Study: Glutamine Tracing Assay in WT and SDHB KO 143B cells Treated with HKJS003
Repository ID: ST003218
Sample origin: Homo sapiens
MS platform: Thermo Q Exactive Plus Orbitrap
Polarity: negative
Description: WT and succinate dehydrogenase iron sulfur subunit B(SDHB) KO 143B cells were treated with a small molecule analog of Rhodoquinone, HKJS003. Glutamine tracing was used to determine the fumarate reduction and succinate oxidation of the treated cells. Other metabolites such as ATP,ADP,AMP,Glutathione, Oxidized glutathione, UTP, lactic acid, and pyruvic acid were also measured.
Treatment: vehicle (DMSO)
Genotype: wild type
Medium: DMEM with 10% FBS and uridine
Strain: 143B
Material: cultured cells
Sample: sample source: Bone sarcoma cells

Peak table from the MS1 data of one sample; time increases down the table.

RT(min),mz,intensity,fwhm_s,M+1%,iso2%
11.11,135.067,2.4e5,13,-,-
11.11,165.077,2.4e5,17,-,-
11.11,162.078,2.3e5,38,-,-
11.11,137.046,2.3e5,12,-,-
11.11,169.051,2.2e5,17,-,-
11.11,176.046,2.2e5,13,-,-
11.11,204.089,2.2e5,17,-,-
11.11,143.036,2.1e5,10,-,-
11.11,76.003,2.1e5,9,-,-
11.11,79.029,1.9e5,14,-,-
11.11,162.030,1.9e5,13,-,-
11.11,176.057,1.9e5,13,-,-
11.11,118.004,1.9e5,10,-,-
11.11,172.051,1.9e5,13,-,-
11.11,217.073,1.9e5,12,-,-
11.11,203.057,1.8e5,12,-,-
11.11,180.077,1.8e5,13,-,-
11.11,149.035,1.7e5,17,-,-
11.11,177.041,1.7e5,16,-,-
11.11,94.040,1.7e5,10,-,-
11.11,299.007,1.6e5,23,-,-
11.11,218.068,1.5e5,12,-,-
11.11,153.030,1.5e5,14,-,-
11.11,185.046,1.5e5,20,-,-
11.11,141.030,1.5e5,182,-,-
11.11,207.088,1.5e5,9,-,-
11.11,219.088,1.5e5,13,-,-
11.11,97.003,1.4e5,12,-,-
11.11,119.035,1.4e5,13,-,-
11.11,117.045,1.4e5,16,-,-
11.11,197.040,1.4e5,16,-,-
11.11,146.046,1.3e5,13,-,-
11.11,188.094,1.3e5,16,-,-
11.11,201.089,1.3e5,13,-,-
11.11,144.019,1.3e5,16,-,-
11.11,141.066,1.3e5,40,-,-
11.11,168.041,1.2e5,13,-,-
11.11,164.057,1.2e5,9,-,-
11.11,181.072,1.1e5,6,-,-
11.11,167.057,1.1e5,14,-,-
11.11,182.056,1.1e5,10,-,-
11.11,137.071,1.1e5,20,-,-
11.11,192.077,1.0e5,14,-,-
11.11,112.003,1.0e5,20,-,-
11.11,197.057,1.0e5,12,-,-
11.11,181.051,9.7e4,9,-,-
11.11,178.073,9.0e4,14,-,-
11.11,217.084,8.6e4,6,-,-
11.11,194.057,8.5e4,7,-,-
11.11,101.034,8.1e4,94,-,-
11.14,138.066,4.7e5,16,-,-
11.14,201.078,4.2e5,17,-,-
11.14,120.019,4.0e5,13,-,-
11.14,213.089,3.6e5,16,-,-
11.14,133.059,3.2e5,51,-,-
11.14,211.073,2.7e5,16,-,-
11.14,158.035,2.6e5,17,-,-
11.14,191.093,2.4e5,16,-,-
11.14,164.082,2.4e5,78,-,-
11.14,170.046,2.1e5,14,-,-
11.14,199.073,2.1e5,17,-,-
11.14,84.019,2.0e5,12,-,-
11.14,182.047,2.0e5,13,-,-
11.14,339.992,2.0e5,18,-,-
11.14,229.084,1.8e5,14,-,-
11.14,123.030,1.7e5,14,-,-
11.14,155.045,1.6e5,121,-,-
11.14,212.057,1.4e5,17,-,-
11.14,218.104,1.4e5,17,-,-
11.14,189.041,1.3e5,17,-,-
11.14,72.992,1.2e5,13,-,-
11.14,139.014,1.1e5,113,-,-
11.14,167.045,1.1e5,9,-,-
11.14,215.068,1.1e5,23,-,-
11.14,180.041,1.1e5,13,-,-
11.14,215.057,1.1e5,6,-,-
11.14,206.068,9.3e4,12,-,-
11.14,195.067,9.3e4,13,-,-
11.14,119.043,9.2e4,20,-,-
11.14,231.100,8.7e4,9,-,-
11.14,216.052,7.5e4,9,-,-
11.14,221.068,7.3e4,10,-,-
11.14,244.120,7.3e4,4,-,-
11.14,270.111,7.3e4,7,-,-
11.14,273.111,7.1e4,12,-,-
11.14,238.085,6.9e4,13,-,-
11.16,294.994,1.8e5,28,-,-
11.16,194.946,1.1e5,61,-,-
11.16,172.070,1.1e5,19,-,-
11.16,176.935,9.9e4,14,-,-
11.16,169.123,9.1e4,42,-,-
11.16,458.949,8.5e4,22,-,-
11.16,131.043,8.2e4,9,-,-
11.16,297.000,7.6e4,23,-,-
11.18,360.971,2.2e5,23,-,-
11.18,98.966,1.1e5,105,-,-
11.18,220.084,1.1e5,6,-,-
11.18,143.045,1.1e5,6,-,-
11.18,604.071,8.5e4,12,-,-
11.18,239.069,7.5e4,14,-,-
11.21,340.993,7.6e4,19,-,-
11.23,118.950,9.9e4,25,-,-
11.26,482.976,2.5e5,15,12,3
11.26,481.978,1.3e5,15,-,-
11.28,131.090,8.1e4,10,-,-
11.30,125.060,7.3e4,13,-,-
11.33,285.111,9.9e4,4,-,-
11.33,92.032,9.4e4,9,-,-
11.33,174.041,8.8e4,10,-,-
11.33,133.991,7.9e4,9,-,-
11.33,164.057,7.9e4,6,-,-
11.33,182.056,7.7e4,12,-,-
11.33,122.071,6.9e4,6,-,-
11.35,369.000,1.2e5,21,-,-
11.35,83.013,9.8e4,14,-,-
11.38,163.039,8.0e4,13,-,-
11.40,228.089,3.5e5,4,-,-
11.40,205.073,3.4e5,23,-,-
11.40,225.089,3.2e5,3,-,-
11.40,199.062,3.0e5,35,-,-
11.40,226.073,2.5e5,3,-,-
11.40,255.100,2.4e5,3,23,-
11.40,241.084,2.3e5,3,-,-
11.40,232.084,2.3e5,3,-,-
11.40,230.105,2.2e5,4,-,-
11.40,243.100,2.1e5,13,-,-
11.40,107.037,1.9e5,16,-,-
11.40,242.105,1.9e5,3,-,-
11.40,251.105,1.9e5,4,-,-
11.40,239.105,1.8e5,4,-,-
11.40,207.088,1.8e5,4,-,-
11.40,240.089,1.7e5,3,-,-
11.40,244.084,1.7e5,4,-,-
11.40,223.074,1.6e5,3,-,-
11.40,267.100,1.6e5,4,-,-
11.40,220.084,1.6e5,4,-,-
11.40,224.094,1.5e5,3,-,-
11.40,230.068,1.5e5,4,-,-
11.40,158.054,1.5e5,33,-,-
11.40,246.100,1.2e5,4,-,-
11.40,227.105,1.2e5,4,-,-
11.40,257.116,1.2e5,4,-,-
11.40,227.068,1.2e5,4,-,-
11.40,258.100,1.2e5,4,-,-
11.40,264.101,1.1e5,4,-,-
11.40,259.095,1.1e5,4,-,-
11.40,222.078,1.1e5,5,-,-
11.40,271.095,1.1e5,4,-,-
11.40,282.111,1.1e5,6,-,-
11.40,144.019,1.0e5,27,-,-
11.40,266.116,1.0e5,4,-,-
11.40,294.111,1.0e5,7,-,-
11.40,231.089,9.9e4,9,-,-
11.40,231.100,9.4e4,4,-,-
11.40,178.073,9.2e4,7,-,-
11.40,242.068,9.0e4,4,-,-
11.40,188.082,9.0e4,16,-,-
11.40,238.073,8.9e4,4,-,-
11.40,226.110,8.9e4,4,-,-
11.40,244.120,8.8e4,4,-,-
11.40,249.090,8.4e4,9,-,-
11.40,206.068,8.3e4,12,-,-
11.40,229.073,8.1e4,6,-,-
11.40,254.105,7.9e4,6,-,-
11.40,257.079,7.8e4,4,-,-
11.40,197.040,7.7e4,10,-,-
11.40,281.116,7.6e4,9,-,-
11.40,240.100,7.5e4,4,-,-
11.40,371.018,7.4e4,40,-,-
11.40,227.094,7.3e4,4,-,-
11.40,278.116,7.3e4,6,-,-
11.40,250.085,7.0e4,4,-,-
11.40,144.066,6.9e4,12,-,-
11.40,279.100,6.9e4,4,-,-
11.42,176.018,9.6e4,12,-,-
11.42,90.026,7.2e4,12,-,-
11.50,94.003,3.5e5,29,-,-
11.50,79.029,1.4e5,94,-,-
11.50,123.030,1.3e5,48,-,-
11.50,118.004,1.2e5,27,-,-
11.50,97.003,1.2e5,38,-,-
11.50,94.040,1.1e5,38,-,-
11.50,106.036,1.0e5,22,-,-
11.50,146.046,1.0e5,22,-,-
11.50,182.056,9.6e4,26,-,-
11.50,168.041,8.8e4,13,-,-
11.50,135.038,8.2e4,10,-,-
11.50,165.066,7.8e4,13,-,-
11.50,84.027,7.4e4,10,-,-
11.52,338.049,1.5e5,39,-,-
11.52,112.003,8.5e4,29,-,-
11.52,123.038,8.1e4,20,-,-
11.52,167.057,7.9e4,26,-,-
11.52,176.935,7.8e4,30,-,-
11.54,197.057,7.8e4,22,-,-
11.54,186.067,7.2e4,6,-,-
11.57,164.065,9.0e4,38,-,-
11.59,118.950,1.2e5,61,-,-
11.59,422.088,8.3e4,12,17,-
11.62,105.037,7.4e4,52,-,-
11.64,370.021,3.4e5,40,-,-
11.65,375.038,2.0e5,42,-,-
11.65,343.066,7.2e4,45,-,-
11.66,401.993,9.1e4,46,-,-
11.69,119.043,8.7e4,20,-,-
11.69,186.067,8.2e4,12,-,-
11.69,156.066,8.2e4,25,-,-
11.69,106.043,7.7e4,6,-,-
11.69,163.050,7.6e4,16,-,-
11.69,83.049,6.9e4,39,-,-
11.71,376.035,1.3e5,44,-,-
11.71,95.916,8.1e4,20,-,-
11.71,164.057,7.3e4,13,-,-
11.74,156.894,7.6e4,52,-,-
11.74,169.097,7.2e4,36,-,-
11.79,174.041,8.2e4,13,-,-
11.79,92.032,7.5e4,38,-,-
11.79,119.035,7.5e4,17,-,-
11.79,136.014,6.9e4,17,-,-
11.81,144.074,7.4e4,39,-,-
11.83,131.090,7.8e4,13,-,-
11.86,137.027,9.0e4,19,-,-
11.86,601.012,9.8e4,13,19,-
11.88,159.893,9.6e4,30,-,-
11.88,125.060,7.8e4,38,-,-
11.88,167.045,7.3e4,20,-,-
11.91,107.037,1.6e5,6,-,-
11.91,121.059,7.6e4,9,-,-
11.91,164.057,7.2e4,6,-,-
11.93,521.984,1.1e5,23,-,-
11.95,350.861,8.8e4,78,-,-
11.95,122.071,8.2e4,13,-,-
11.95,221.068,7.1e4,13,-,-
11.98,146.046,1.0e5,13,-,-
12.00,160.892,8.2e4,62,-,-
12.00,186.157,8.2e4,43,-,-
12.00,172.105,7.7e4,42,-,-
12.00,176.941,7.5e4,27,-,-
12.03,83.013,7.5e4,36,-,-
12.05,136.949,9.6e4,74,-,-
12.05,158.943,9.5e4,71,-,-
12.05,102.018,8.7e4,92,-,-
12.10,273.884,1.6e5,79,-,-
12.10,158.089,6.9e4,22,-,-
12.15,181.051,8.6e4,6,-,-
12.15,161.913,8.4e4,52,-,-
12.15,231.100,8.0e4,7,-,-
12.15,197.057,7.8e4,6,-,-
12.15,84.989,6.9e4,9,-,-
12.17,117.020,3.4e5,9,-,-
12.17,185.046,1.6e5,52,-,-
12.17,218.104,1.2e5,66,-,-
12.17,182.046,1.2e5,14,-,-
12.17,212.057,1.2e5,6,-,-
12.17,115.029,1.2e5,14,-,-
12.17,189.041,1.1e5,10,-,-
12.17,172.070,1.1e5,14,-,-
12.17,117.045,1.0e5,49,-,-
12.17,144.019,1.0e5,16,-,-
12.17,158.054,9.9e4,10,-,-
12.17,174.041,9.7e4,12,-,-
12.17,186.067,9.3e4,14,-,-
12.17,192.077,8.9e4,23,-,-
12.17,180.041,8.0e4,12,-,-
12.17,165.066,8.0e4,35,-,-
12.17,119.043,7.8e4,17,-,-
12.19,131.043,7.4e4,6,-,-
12.19,163.050,6.9e4,30,-,-
12.22,91.930,7.3e4,72,-,-
12.24,172.105,7.7e4,33,-,-
12.29,156.066,7.8e4,49,-,-
12.31,207.088,1.1e5,32,-,-
12.31,153.091,8.3e4,85,-,-
12.31,162.959,8.2e4,39,-,-
12.31,84.027,8.0e4,12,-,-
12.34,235.953,9.9e4,26,-,-
12.36,203.088,8.8e4,20,-,-
12.37,313.186,7.5e4,16,11,-
12.39,265.057,1.5e5,20,5,-
12.39,185.090,1.0e5,17,-,-
12.39,133.991,8.1e4,30,-,-
12.41,115.920,1.1e5,32,-,-
12.46,180.989,8.1e4,100,-,-
12.46,84.989,6.8e4,19,-,-
12.48,197.057,8.2e4,12,-,-
12.48,84.027,8.2e4,6,-,-
12.51,216.052,8.5e4,17,-,-
12.53,240.051,3.1e5,10,11,-
12.53,342.044,2.9e5,12,12,-
12.53,325.080,2.1e5,10,-,-
12.53,419.988,1.8e5,7,20,-
12.53,326.076,1.4e5,9,7,18
12.53,329.094,1.1e5,9,20,29
12.53,307.069,1.1e5,7,-,-
12.53,327.087,7.1e4,9,-,-
12.53,186.157,6.9e4,19,-,-
12.58,150.001,7.7e4,23,-,-
12.58,221.068,7.6e4,10,-,-
12.63,94.003,4.3e5,35,-,-
12.63,104.024,1.9e5,27,-,-
12.63,84.019,1.6e5,36,-,-
12.63,241.084,1.5e5,35,-,-
12.63,146.046,1.4e5,35,-,-
12.63,76.003,1.4e5,33,-,-
12.63,132.039,1.3e5,33,-,-
12.63,167.057,1.2e5,52,-,-
12.63,227.068,1.1e5,10,-,-
12.63,109.003,1.1e5,36,-,-
12.63,124.014,9.3e4,16,-,-
12.63,164.065,8.9e4,35,-,-
12.63,137.071,8.8e4,92,-,-
12.63,231.100,8.2e4,19,-,-
12.63,268.096,7.5e4,7,-,-
12.63,226.085,7.4e4,16,-,-
12.63,249.089,7.0e4,27,-,-
12.63,204.052,6.8e4,6,-,-
12.63,142.086,6.8e4,7,-,-
12.65,143.035,1.8e5,32,-,-
12.65,142.040,1.8e5,53,-,-
12.65,118.004,1.5e5,33,-,-
12.65,123.030,1.4e5,27,-,-
12.65,182.046,1.3e5,37,-,-
12.65,212.057,1.2e5,35,-,-
12.65,97.003,1.2e5,35,-,-
12.65,94.040,1.2e5,33,-,-
12.65,192.077,1.0e5,35,-,-
12.65,178.072,1.0e5,24,-,-
12.65,201.089,9.4e4,65,-,-
12.65,194.056,8.6e4,30,-,-
12.65,215.068,8.6e4,20,-,-
12.65,186.067,8.5e4,35,-,-
12.65,217.084,8.4e4,29,-,-
12.65,84.027,8.1e4,12,-,-
12.65,181.072,7.2e4,9,-,-
12.65,186.041,7.1e4,10,-,-
12.67,106.043,7.3e4,6,-,-
12.67,188.046,6.8e4,7,-,-
12.72,174.041,1.1e5,24,-,-
12.72,108.032,1.1e5,35,-,-
12.72,162.959,9.5e4,16,-,-
12.75,228.089,2.9e5,24,-,-
12.75,237.089,1.7e5,22,-,-
12.75,243.100,1.6e5,32,6,-
12.75,226.073,1.6e5,22,-,-
12.75,229.084,1.5e5,29,-,-
12.75,115.029,1.4e5,27,-,-
12.75,126.019,1.4e5,78,-,-
12.75,219.088,1.3e5,101,-,-
12.75,215.093,1.3e5,35,-,-
12.75,119.035,1.2e5,36,-,-
12.75,189.041,1.1e5,33,-,-
12.75,207.088,1.1e5,29,-,-
12.75,119.043,9.2e4,13,-,-
12.75,187.073,8.9e4,23,-,-
12.75,92.013,8.7e4,17,-,-
12.75,123.066,8.6e4,9,-,-
12.75,180.041,8.5e4,23,-,-
12.75,259.095,8.4e4,28,-,-
12.75,164.057,8.2e4,24,-,-
12.75,93.045,7.6e4,22,-,-
12.75,147.019,7.6e4,12,-,-
12.75,222.078,7.3e4,26,-,-
12.75,165.066,6.9e4,22,-,-
12.77,83.049,7.5e4,45,-,-
12.79,118.950,8.2e4,123,-,-
12.79,281.116,6.9e4,20,-,-
12.82,172.051,1.6e5,35,-,-
12.82,217.073,1.6e5,82,-,-
12.82,190.062,1.3e5,35,-,-
12.82,227.105,1.2e5,17,-,-
12.82,172.070,1.1e5,22,-,-
12.82,158.054,9.6e4,33,-,-
12.82,182.056,9.5e4,20,-,-
12.82,123.038,9.0e4,65,-,-
12.82,131.043,8.9e4,24,-,-
12.82,160.070,8.1e4,29,-,-
12.82,106.043,7.8e4,10,-,-
12.82,163.050,7.8e4,33,-,-
12.82,197.057,7.6e4,14,-,-
12.82,136.014,7.5e4,12,-,-
12.82,149.082,7.5e4,6,-,-
12.82,271.095,7.1e4,27,-,-
12.84,89.013,2.0e5,27,-,-
12.84,188.093,1.2e5,65,-,-
12.84,117.045,1.1e5,36,-,-
12.84,197.082,9.7e4,107,-,-
12.84,92.032,7.7e4,63,-,-
12.84,134.054,7.2e4,6,-,-
12.84,285.111,7.1e4,24,-,-
12.84,242.068,7.0e4,20,-,-
12.87,160.892,7.1e4,7,-,-
12.91,241.092,9.9e4,20,-,-
12.91,72.992,9.3e4,94,-,-
12.91,103.034,7.8e4,16,-,-
12.94,168.040,1.2e5,27,-,-
12.94,293.064,1.2e5,19,-,-
12.94,139.014,1.1e5,53,-,-
12.94,84.027,9.8e4,43,-,-
12.96,154.946,1.1e5,52,-,-
12.99,195.085,2.3e5,19,-,-
